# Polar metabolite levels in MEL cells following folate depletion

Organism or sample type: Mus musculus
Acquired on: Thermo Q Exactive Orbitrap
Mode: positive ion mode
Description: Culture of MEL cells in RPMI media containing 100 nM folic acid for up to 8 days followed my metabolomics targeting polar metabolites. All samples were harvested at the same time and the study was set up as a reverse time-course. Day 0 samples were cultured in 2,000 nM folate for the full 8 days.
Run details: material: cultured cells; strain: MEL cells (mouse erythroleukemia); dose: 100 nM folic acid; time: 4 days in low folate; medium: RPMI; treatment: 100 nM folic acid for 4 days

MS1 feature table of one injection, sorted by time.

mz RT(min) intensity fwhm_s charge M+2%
257.153 18.49 8.5e4 153 - -
120.024 18.49 8.0e4 128 - -
296.926 18.55 1.1e5 56 - -
362.898 18.60 6.3e4 20 - -
89.107 18.65 2.1e5 87 - -
218.949 18.67 8.1e4 28 - -
74.060 18.70 6.0e4 259 - -
125.071 18.72 1.4e5 535 - -
250.051 18.75 7.0e4 13 - -
140.971 18.79 5.4e5 19 - -
96.957 18.79 5.7e4 33 - -
180.964 18.82 3.1e5 19 - -
206.943 18.82 2.5e5 23 - -
186.944 18.84 1.9e5 21 - -
128.905 18.84 1.3e5 6 - -
166.951 18.84 6.4e4 9 - -
202.922 18.87 3.1e5 29 - -
162.929 18.87 2.3e5 16 - -
308.885 18.87 1.8e5 11 - -
128.945 18.87 1.6e5 11 - -
120.972 18.87 8.5e4 19 - -
114.111 18.87 5.8e4 19 - -
268.893 18.89 2.4e5 13 - -
162.953 18.89 2.3e5 17 - -
286.928 18.89 2.2e5 14 - -
168.938 18.89 2.2e5 7 - -
378.905 18.89 1.1e5 7 - -
112.112 18.89 8.5e4 25 - -
116.107 18.89 7.1e4 276 - -
128.946 18.91 4.9e5 18 - -
625.786 18.91 2.9e5 4 - -
256.058 18.91 9.7e4 6 - -
261.121 18.91 6.3e4 7 - -
334.874 18.91 6.1e4 7 - -
394.365 18.91 6.1e4 6 - -
440.828 18.91 5.7e4 6 - -
464.844 18.92 9.0e4 6 - -
234.929 18.94 4.7e5 7 - -
212.033 18.94 2.7e5 40 - -
168.953 18.94 2.2e5 10 - -
226.936 18.94 1.9e5 17 - -
140.068 18.94 1.5e5 11 - -
292.908 18.94 1.5e5 21 - -
318.919 18.94 9.0e4 4 - -
319.894 18.94 8.9e4 7 - -
528.834 18.94 8.6e4 3 - -
272.915 18.94 7.0e4 10 - -
316.188 18.94 6.7e4 17 - -
360.922 18.94 5.7e4 10 - -
478.835 18.94 5.6e4 9 - -
536.164 18.94 7.1e4 11 - -
129.002 18.96 3.0e5 10 - -
444.873 18.96 2.6e5 26 - -
792.294 18.96 1.6e5 6 - -
550.816 18.96 1.3e5 11 - -
414.849 18.96 1.2e5 23 - -
436.356 18.96 9.5e4 6 - -
876.275 18.98 1.8e5 7 - -
235.013 18.98 1.7e5 14 - -
132.102 18.98 1.5e5 6 - -
208.933 18.98 1.4e5 9 - -
718.832 18.98 1.3e5 6 - -
157.133 18.98 1.2e5 9 - -
634.848 18.98 1.2e5 9 - -
169.004 18.98 1.0e5 17 - -
356.856 18.98 1.0e5 9 - -
274.786 18.98 9.8e4 21 - -
352.900 18.98 9.3e4 20 - -
128.992 19.01 5.2e5 27 - -
168.938 19.01 3.2e5 11 - -
106.971 19.01 3.2e5 14 - -
128.905 19.01 2.8e5 11 - -
340.903 19.01 2.1e5 13 - -
371.882 19.01 1.8e5 17 - -
918.269 19.01 1.3e5 9 - -
359.895 19.01 1.1e5 7 - -
334.865 19.01 7.9e4 7 - -
399.250 19.01 6.9e4 3 - -
341.050 19.01 6.5e4 4 - -
842.802 19.03 6.7e5 21 - -
553.814 19.03 6.3e5 26 - -
234.929 19.03 5.7e5 9 - -
824.765 19.03 5.1e5 21 - -
413.873 19.03 5.1e5 28 - -
823.796 19.03 3.4e5 20 - -
655.330 19.03 2.9e5 21 - -
378.879 19.03 2.5e5 42 - -
689.773 19.03 2.3e5 17 - -
686.830 19.03 2.3e5 7 - -
921.710 19.03 2.2e5 6 - -
374.857 19.03 2.2e5 16 - -
444.851 19.03 2.0e5 40 - -
941.720 19.03 1.7e5 13 - -
480.821 19.03 1.1e5 7 - -
542.822 19.03 9.8e4 3 - -
462.877 19.03 9.6e4 7 - -
82.089 19.03 9.0e4 14 - -
436.341 19.03 7.0e4 3 - -
420.867 19.06 7.6e5 24 - -
425.867 19.06 7.1e5 27 - -
813.775 19.06 7.0e5 23 - -
645.810 19.06 6.8e5 27 - -
621.855 19.06 6.7e5 18 - -
234.077 19.06 5.6e5 43 - -
487.842 19.06 4.8e5 25 - -
751.774 19.06 4.8e5 17 - -
477.846 19.06 4.3e5 22 - -
705.837 19.06 4.0e5 24 - -
699.795 19.06 3.7e5 23 - -
721.777 19.06 3.4e5 9 - -
128.963 19.06 3.2e5 7 - -
885.795 19.06 2.9e5 10 - -
510.851 19.06 2.6e5 9 - -
593.330 19.06 2.6e5 20 - -
413.266 19.06 2.2e5 26 1 -
845.275 19.06 2.1e5 7 - -
803.285 19.06 2.1e5 9 - -
447.347 19.06 1.9e5 21 - -
615.311 19.06 1.6e5 11 - -
571.348 19.06 1.4e5 7 - -
500.329 19.06 1.3e5 9 - -
75.200 19.06 1.3e5 18 - -
70.753 19.06 1.1e5 10 - -
75.200 19.06 1.1e5 11 - -
436.857 19.06 9.7e4 6 - -
487.366 19.06 8.9e4 10 - -
506.874 19.06 2.1e5 4 - -
875.775 19.08 7.9e5 24 1 -
959.757 19.08 4.3e5 24 - -
870.701 19.08 4.1e5 21 - -
678.783 19.08 4.1e5 11 - -
360.878 19.08 3.8e5 18 - -
739.312 19.08 3.7e5 24 - -
835.755 19.08 3.4e5 21 - -
128.905 19.08 3.2e5 6 - -
554.814 19.08 3.1e5 26 - -
317.916 19.08 3.0e5 21 - -
312.907 19.08 2.5e5 43 - -
979.764 19.08 2.3e5 16 - -
593.807 19.08 2.3e5 20 - -
509.348 19.08 1.9e5 16 - -
532.832 19.08 1.9e5 13 - -
531.815 19.08 1.7e5 7 - -
550.869 19.08 1.6e5 16 - -
537.874 19.08 1.6e5 22 - -
518.366 19.08 1.6e5 4 - -
70.316 19.08 1.4e5 13 - -
70.754 19.08 1.4e5 14 - -
72.757 19.08 1.3e5 26 - -
70.315 19.08 1.3e5 16 - -
360.890 19.08 1.1e5 9 - -
194.118 19.08 1.1e5 9 - -
401.898 19.08 9.1e4 21 - -
77.642 19.08 9.0e4 11 - -
354.895 19.08 6.5e5 23 - -
605.791 19.10 7.7e5 21 - -
771.783 19.10 7.3e5 23 - -
128.960 19.10 6.6e5 20 - -
855.765 19.10 6.2e5 24 - -
398.884 19.10 5.7e5 23 - -
954.685 19.10 5.6e5 20 - -
948.766 19.10 5.5e5 21 - -
487.868 19.10 5.2e5 18 - -
488.840 19.10 5.1e5 20 - -
815.747 19.10 4.9e5 21 - -
320.904 19.10 4.8e5 27 - -
926.784 19.10 4.7e5 16 - -
509.850 19.10 4.5e5 21 - -
762.764 19.10 4.4e5 20 - -
274.894 19.10 4.3e5 27 - -
910.722 19.10 4.1e5 26 - -
770.312 19.10 3.8e5 16 - -
475.873 19.10 3.6e5 20 - -
781.302 19.10 3.5e5 14 2 -
579.864 19.10 3.0e5 20 - -
801.312 19.10 3.0e5 14 2 -
919.737 19.10 2.7e5 13 - -
616.814 19.10 2.5e5 16 - -
961.728 19.10 2.3e5 10 - -
761.293 19.10 2.2e5 17 - -
466.886 19.10 2.2e5 24 - -
382.904 19.10 2.2e5 16 - -
77.642 19.10 1.2e5 17 - -
463.873 19.10 1.1e5 10 - -
307.896 19.10 9.9e4 21 - -
517.865 19.11 5.0e5 22 - -
467.843 19.11 1.4e5 17 - -
656.801 19.13 6.9e5 23 - -
937.775 19.13 6.8e5 21 - -
466.856 19.13 6.7e5 22 - -
594.802 19.13 6.5e5 21 - -
234.929 19.13 6.3e5 6 - -
667.792 19.13 6.1e5 23 - -
866.760 19.13 5.9e5 20 - -
455.864 19.13 4.9e5 22 - -
413.860 19.13 4.6e5 20 - -
990.757 19.13 4.3e5 21 - -
837.727 19.13 3.3e5 17 - -
854.293 19.13 3.3e5 18 - -
759.321 19.13 3.2e5 11 - -
